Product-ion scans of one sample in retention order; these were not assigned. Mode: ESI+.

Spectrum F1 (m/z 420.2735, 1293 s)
# Peak m/z,intensity
72.941,0.142
78.033,0.110
83.087,0.113
105.069,0.085
124.040,1.000
131.084,0.095
135.117,0.096
149.025,0.235
150.029,0.312
155.106,0.258
159.077,0.157
161.134,0.158
166.067,0.107
187.077,0.227
219.099,0.660
277.208,0.552
277.229,0.214
279.126,0.353
295.211,0.214
313.230,0.294
374.192,0.321
374.222,0.895

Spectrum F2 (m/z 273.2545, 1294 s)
# Peak m/z,intensity
95.086,0.889
137.128,0.267
175.152,0.603
211.173,0.663
213.863,1.000

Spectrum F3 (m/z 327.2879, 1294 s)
# Peak m/z,intensity
55.060,0.105
67.057,0.058
77.039,0.156
80.971,0.128
83.053,0.097
84.956,0.098
91.050,0.102
93.069,0.068
95.088,0.173
98.983,1.000
123.116,0.039
151.056,0.087
152.061,0.350
153.072,0.088
163.141,0.091
168.056,0.667
215.024,0.468
227.079,0.214
228.087,0.107
228.097,0.161
309.205,0.187

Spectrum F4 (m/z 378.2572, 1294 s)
# Peak m/z,intensity
236.125,0.037
279.223,0.107
279.236,0.013
297.231,0.041
360.270,0.152
378.260,1.000

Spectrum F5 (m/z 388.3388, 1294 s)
# Peak m/z,intensity
73.049,0.256
101.060,0.061
111.046,0.080
129.050,0.118
133.014,0.070
133.095,0.037
222.929,0.048
248.989,0.152
249.011,0.038
250.968,0.494
265.012,0.078
265.031,0.039
266.998,1.000
268.977,0.158
281.032,0.054
281.049,0.209
285.020,0.068
342.187,0.045
352.172,0.045
355.073,0.708
370.175,0.046
371.094,0.132

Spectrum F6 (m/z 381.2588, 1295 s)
# Peak m/z,intensity
72.080,0.016
91.056,0.028
227.000,0.059
346.275,0.172
351.267,0.073
363.293,0.037
363.311,0.111
381.264,1.000

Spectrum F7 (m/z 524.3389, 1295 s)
# Peak m/z,intensity
148.071,0.036
150.091,0.068
151.074,0.070
151.093,0.056
164.081,0.078
176.119,0.026
181.111,0.027
273.175,0.026
342.251,0.066
343.251,0.110
344.274,0.051
345.258,0.125
439.282,0.033
440.297,1.000
452.301,0.042
452.315,0.025
470.303,0.248
470.326,0.026
480.340,0.026
488.330,0.126
506.339,0.328
524.342,0.657

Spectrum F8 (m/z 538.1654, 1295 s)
# Peak m/z,intensity
147.069,0.201
149.063,0.081
207.031,0.048
223.066,0.198
265.020,0.405
266.019,0.054
267.989,0.109
281.052,1.000
282.053,0.668
283.055,0.752
343.027,0.123
417.022,0.135
417.043,0.068
505.112,0.149

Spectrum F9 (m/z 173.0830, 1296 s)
# Peak m/z,intensity
55.031,0.071
55.937,0.288
60.996,0.113
62.983,0.115
69.048,0.120
70.055,0.241
71.063,0.442
72.939,0.123
73.939,0.165
84.964,0.133
88.010,0.271
90.903,1.000
103.029,0.488
128.064,0.163
131.924,0.055
144.083,0.289
173.086,0.816

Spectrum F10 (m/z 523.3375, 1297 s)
# Peak m/z,intensity
123.117,0.025
150.091,0.092
151.076,0.045
175.074,0.031
175.108,0.022
180.102,0.031
273.176,0.033
342.246,0.109
344.261,0.064
361.281,0.036
371.213,0.054
439.296,1.000
451.298,0.109
469.297,0.081
469.313,0.116
487.310,0.194
505.326,0.312
505.352,0.046
521.675,0.037
523.337,0.578

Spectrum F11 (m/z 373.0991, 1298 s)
# Peak m/z,intensity
73.049,0.551
74.053,0.100
75.045,0.076
91.057,0.056
180.972,0.078
181.007,0.059
224.930,0.066
231.100,0.089
248.987,0.069
249.993,0.092
250.959,0.127
250.978,0.243
251.972,0.162
252.963,0.358
266.999,0.345
267.997,0.275
268.998,1.000
282.055,0.073
283.038,0.110
283.060,0.221
357.058,0.110
357.076,0.343

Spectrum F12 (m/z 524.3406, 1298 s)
# Peak m/z,intensity
150.089,0.065
151.072,0.066
152.083,0.022
160.090,0.023
217.127,0.037
255.191,0.029
343.247,0.047
345.258,0.036
362.295,0.079
421.246,0.073
434.310,0.025
439.298,0.057
440.260,0.025
440.294,1.000
452.303,0.066
470.308,0.183
480.320,0.098
488.314,0.154
488.357,0.026
506.314,0.100
506.337,0.213
524.334,0.410

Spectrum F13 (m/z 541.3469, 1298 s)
# Peak m/z,intensity
131.088,0.024
150.090,0.108
163.071,0.032
179.110,0.025
216.114,0.056
227.174,0.036
245.181,0.025
255.179,0.049
271.169,0.033
342.243,0.043
344.246,0.051
344.266,0.023
361.286,0.032
439.293,0.305
451.279,0.087
451.299,0.120
457.306,0.837
469.310,0.218
487.318,0.379
505.324,0.268
523.335,0.517
541.351,1.000

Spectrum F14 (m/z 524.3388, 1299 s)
# Peak m/z,intensity
133.063,0.025
150.092,0.088
157.096,0.036
342.255,0.027
343.238,0.107
344.247,0.040
345.256,0.084
371.223,0.049
421.257,0.108
439.283,0.046
440.256,0.027
440.296,1.000
452.291,0.035
452.303,0.073
470.307,0.267
480.314,0.119
480.331,0.076
488.309,0.183
488.331,0.120
506.318,0.240
506.359,0.041
524.332,0.541

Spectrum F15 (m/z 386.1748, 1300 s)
# Peak m/z,intensity
55.937,0.200
72.938,0.261
112.967,0.228
115.956,0.280
128.964,0.252
130.939,0.140
142.974,0.146
154.008,0.190
157.000,0.192
157.994,0.135
181.030,0.134
182.037,0.546
200.051,0.281
227.032,0.437
228.044,1.000
239.033,0.389
257.048,0.612
267.063,0.175
270.049,0.277
297.081,0.145
350.163,0.129
386.169,0.542

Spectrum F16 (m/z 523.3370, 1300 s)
# Peak m/z,intensity
81.072,0.023
135.084,0.024
150.090,0.105
151.076,0.048
175.112,0.027
180.104,0.027
203.108,0.027
245.186,0.023
273.187,0.047
314.250,0.023
335.187,0.030
342.242,0.089
344.245,0.023
344.264,0.044
361.280,0.023
439.296,1.000
451.276,0.035
451.294,0.037
469.307,0.156
487.316,0.089
505.323,0.337
523.339,0.470

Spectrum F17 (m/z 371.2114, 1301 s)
# Peak m/z,intensity
73.049,0.322
111.044,0.037
129.055,0.049
133.014,0.055
181.053,0.055
205.014,0.044
207.029,0.042
209.088,0.061
222.937,0.080
241.075,0.043
248.992,0.170
250.969,0.487
265.013,0.081
266.998,1.000
268.978,0.083
281.049,0.219
317.179,0.074
335.190,0.485
353.187,0.065
353.207,0.125
355.067,0.346
371.211,0.919

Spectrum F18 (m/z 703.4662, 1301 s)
# Peak m/z,intensity
335.189,0.113
353.201,0.051
371.212,1.000
703.469,0.479

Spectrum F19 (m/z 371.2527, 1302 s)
# Peak m/z,intensity
73.049,0.342
129.056,0.062
133.016,0.066
147.069,0.064
178.967,0.044
195.071,0.039
205.021,0.040
207.035,0.056
209.087,0.105
223.100,0.115
237.079,0.070
248.988,0.231
250.968,0.630
265.024,0.155
266.998,1.000
281.053,0.192
285.007,0.077
317.179,0.157
335.189,0.658
353.198,0.243
353.935,0.049
355.072,0.384

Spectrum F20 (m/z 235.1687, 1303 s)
# Peak m/z,intensity
56.967,0.066
57.071,0.330
67.053,0.286
130.899,1.000
148.912,0.640
152.901,0.108
179.095,0.117
179.108,0.117
217.193,0.258

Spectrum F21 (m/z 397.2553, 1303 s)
# Peak m/z,intensity
72.084,0.158
98.066,0.123
137.064,0.164
150.091,0.114
213.163,0.181
225.160,0.186
238.148,0.144
241.117,0.145
245.191,0.146
321.189,0.501
323.188,0.446
339.217,0.886
341.190,0.602
344.254,0.345
357.222,0.117
359.219,0.617
361.270,0.236
361.296,0.619
362.270,1.000
379.281,0.423
379.305,0.786
380.284,0.303

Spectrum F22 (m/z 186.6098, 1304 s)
# Peak m/z,intensity
54.988,0.123
55.059,0.112
56.944,0.175
56.967,1.000
57.075,0.196
67.054,0.220
71.952,0.141
77.041,0.146
79.057,0.148
81.072,0.227
82.982,0.359
84.961,0.212
95.088,0.139
105.000,0.130
105.067,0.097
135.007,0.110
139.007,0.149
147.011,0.096
153.017,0.088
159.094,0.180
169.049,0.144
185.085,0.086

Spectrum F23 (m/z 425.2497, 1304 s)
# Peak m/z,intensity
82.961,0.022
185.033,0.022
335.216,0.227
335.232,0.029
349.154,0.030
361.193,0.015
369.155,0.115
369.184,0.046
379.206,0.062
387.184,0.205
425.250,1.000

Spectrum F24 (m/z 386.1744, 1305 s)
# Peak m/z,intensity
55.936,0.119
115.957,0.111
128.963,0.147
129.972,0.110
140.966,0.114
156.995,0.286
168.025,0.096
176.031,0.118
198.033,0.114
206.035,0.143
211.044,0.193
224.050,0.595
225.061,0.155
228.046,0.101
240.079,0.519
267.065,0.702
268.077,0.381
284.070,0.193
285.084,0.100
286.084,1.000
332.143,0.108
368.161,0.099

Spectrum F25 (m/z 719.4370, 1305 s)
# Peak m/z,intensity
225.056,0.022
253.053,0.025
267.067,0.020
286.086,0.053
287.086,0.028
333.150,0.041
349.148,0.025
351.160,0.252
367.156,0.022
369.170,0.170
386.177,0.061
387.182,1.000
719.436,0.376

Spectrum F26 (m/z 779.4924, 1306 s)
# Peak m/z,intensity
279.227,0.093
339.205,0.328
355.246,0.125
357.204,0.255
371.220,0.099
377.235,0.226
377.283,0.109
393.211,0.074
407.126,0.075
409.158,0.151
411.162,0.314
425.258,0.375
447.115,0.118
447.163,0.108
447.226,1.000
715.450,0.100
735.328,0.101
741.419,0.710
743.383,0.152
743.398,0.076
743.424,0.356
779.483,0.221

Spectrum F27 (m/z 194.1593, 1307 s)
# Peak m/z,intensity
51.026,0.034
53.044,0.052
55.058,0.036
55.940,0.036
55.945,0.054
58.071,0.109
65.042,0.039
67.052,0.039
67.058,0.196
70.959,0.061
72.937,0.153
72.941,0.102
77.040,0.409
79.057,0.160
80.052,0.086
81.038,0.043
107.049,1.000
121.065,0.079
134.895,0.320
135.045,0.693
151.055,0.088
152.911,0.059

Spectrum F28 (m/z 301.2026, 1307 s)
# Peak m/z,intensity
67.057,0.154
79.058,0.201
81.073,0.390
83.086,0.103
105.069,0.193
119.087,0.247
121.105,0.083
133.105,0.195
147.115,1.000
157.099,0.732
165.130,0.581
175.112,0.448
183.135,0.051
193.126,0.052
211.134,0.738
283.198,0.443

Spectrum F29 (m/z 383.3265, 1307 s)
# Peak m/z,intensity
67.059,0.095
72.084,0.222
95.058,0.057
237.055,0.358
253.057,0.185
337.171,0.213
337.196,0.320
365.249,0.333
365.312,1.000

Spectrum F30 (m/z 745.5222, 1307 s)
# Peak m/z,intensity
351.220,0.071
355.209,0.090
355.247,1.000
377.224,0.055
387.185,0.112
412.275,0.135
413.117,0.039
413.211,0.077
413.241,0.058
413.261,0.135

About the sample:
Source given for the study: vinegar
Mass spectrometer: Agilent 5977B,  TripleTOF5600
Material: commercial vinegar
Project: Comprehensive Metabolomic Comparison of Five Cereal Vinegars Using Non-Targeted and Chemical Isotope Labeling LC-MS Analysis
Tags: GC-MS, LC-MS
